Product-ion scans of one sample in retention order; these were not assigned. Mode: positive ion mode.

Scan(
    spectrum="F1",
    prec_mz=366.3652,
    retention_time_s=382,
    mass_to_charge=[95.054, 128.117, 130.133, 131.137, 145.077, 165.957, 166.964, 169.083, 198.167, 199.947, 212.184, 226.201, 284.283, 285.285, 298.298, 310.302, 364.254, 366.365],
    int=[25, 25, 155, 27, 22, 55, 81, 21, 32, 236, 22, 23, 693, 135, 98, 23, 25, 999]
)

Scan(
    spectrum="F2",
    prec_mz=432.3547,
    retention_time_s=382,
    mass_to_charge=[69.036, 71.052, 81.037, 83.054, 95.056, 97.072, 109.073, 111.088, 114.064, 123.092, 182.134, 196.152, 378.365, 379.369, 380.375, 396.377, 397.381, 432.352],
    int=[44, 53, 46, 65, 77, 61, 45, 79, 40, 42, 62, 36, 999, 257, 37, 125, 35, 108]
)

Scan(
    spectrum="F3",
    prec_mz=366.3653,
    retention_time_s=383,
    mass_to_charge=[100.047, 102.063, 109.074, 130.133, 145.076, 156.115, 165.956, 166.965, 198.166, 199.947, 212.182, 284.283, 285.287, 286.289, 298.299, 299.302, 364.285, 366.364],
    int=[24, 31, 21, 84, 20, 23, 62, 49, 39, 175, 20, 999, 171, 22, 212, 27, 24, 803]
)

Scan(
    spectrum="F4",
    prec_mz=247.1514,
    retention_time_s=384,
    mass_to_charge=[83.029, 107.031, 124.061, 125.064, 148.063, 149.064, 165.091, 186.092, 189.093],
    int=[39, 39, 999, 75, 217, 27, 116, 26, 65]
)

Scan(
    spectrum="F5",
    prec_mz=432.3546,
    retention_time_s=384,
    mass_to_charge=[69.036, 71.052, 81.037, 83.054, 95.055, 97.071, 109.072, 111.087, 123.089, 137.108, 170.134, 182.133, 196.150, 378.365, 379.369, 380.374, 396.376, 432.352],
    int=[50, 49, 35, 55, 55, 64, 47, 62, 41, 30, 40, 84, 34, 999, 313, 45, 86, 132]
)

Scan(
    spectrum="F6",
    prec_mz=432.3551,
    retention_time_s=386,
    mass_to_charge=[69.035, 71.052, 83.054, 88.082, 95.056, 97.071, 109.072, 111.090, 112.049, 114.065, 123.090, 182.134, 196.149, 378.365, 379.368, 380.374, 396.378, 432.355],
    int=[41, 82, 61, 55, 88, 68, 68, 75, 43, 43, 51, 58, 47, 999, 285, 38, 107, 123]
)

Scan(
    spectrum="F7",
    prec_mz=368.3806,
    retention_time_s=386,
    mass_to_charge=[88.046, 102.062, 109.074, 130.133, 142.097, 145.076, 156.115, 158.131, 159.094, 165.956, 198.167, 199.948, 284.282, 298.298, 299.303, 366.306, 366.366, 368.381],
    int=[14, 12, 13, 35, 12, 23, 12, 14, 14, 15, 13, 36, 53, 348, 55, 14, 170, 999]
)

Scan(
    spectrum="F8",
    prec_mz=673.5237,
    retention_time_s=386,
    mass_to_charge=[427.195, 480.272, 569.342, 570.342, 625.399, 626.405, 631.385, 632.395, 671.449, 671.486, 673.524],
    int=[6, 5, 7, 7, 8, 6, 22, 7, 7, 9, 999]
)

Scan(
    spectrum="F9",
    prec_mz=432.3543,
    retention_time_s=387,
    mass_to_charge=[69.038, 71.052, 81.038, 95.055, 97.072, 109.073, 111.090, 123.090, 137.108, 149.108, 175.130, 182.135, 196.150, 203.161, 378.364, 379.369, 396.376, 398.275],
    int=[39, 60, 38, 80, 105, 113, 54, 58, 42, 81, 38, 49, 49, 46, 999, 322, 118, 60]
)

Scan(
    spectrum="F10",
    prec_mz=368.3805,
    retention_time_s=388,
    mass_to_charge=[88.045, 95.055, 102.061, 145.077, 147.093, 158.131, 159.097, 170.082, 171.098, 199.131, 199.947, 284.284, 298.299, 299.303, 366.273, 366.309, 366.368, 368.381],
    int=[15, 15, 10, 25, 11, 13, 14, 11, 12, 10, 21, 33, 370, 67, 16, 19, 49, 999]
)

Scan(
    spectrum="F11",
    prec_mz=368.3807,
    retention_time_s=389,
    mass_to_charge=[97.071, 102.063, 116.081, 133.077, 135.091, 145.078, 157.078, 158.132, 163.126, 173.112, 199.947, 200.181, 284.285, 298.298, 299.300, 366.308, 366.365, 368.380],
    int=[9, 18, 9, 11, 10, 11, 9, 10, 9, 9, 13, 11, 20, 330, 63, 14, 23, 999]
)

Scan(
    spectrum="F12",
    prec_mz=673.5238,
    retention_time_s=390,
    mass_to_charge=[95.057, 119.057, 131.056, 157.077, 309.154, 400.295, 479.267, 569.339, 626.411, 629.374, 630.382, 631.388, 632.397, 670.483, 671.381, 671.482, 671.654, 673.524],
    int=[7, 6, 6, 5, 7, 6, 14, 11, 9, 11, 8, 33, 17, 11, 7, 16, 7, 999]
)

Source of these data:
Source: Moorena bouillonii
Instrument: impact HD
Extract: dichloromethane-methanol (2:1)
Setting: Paracel Islands
Latitude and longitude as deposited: 16.85 N, 112.35 E
Shrimp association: shrimp
Material: cyanobacterial biomass
Project: Moorena bouillonii extracts
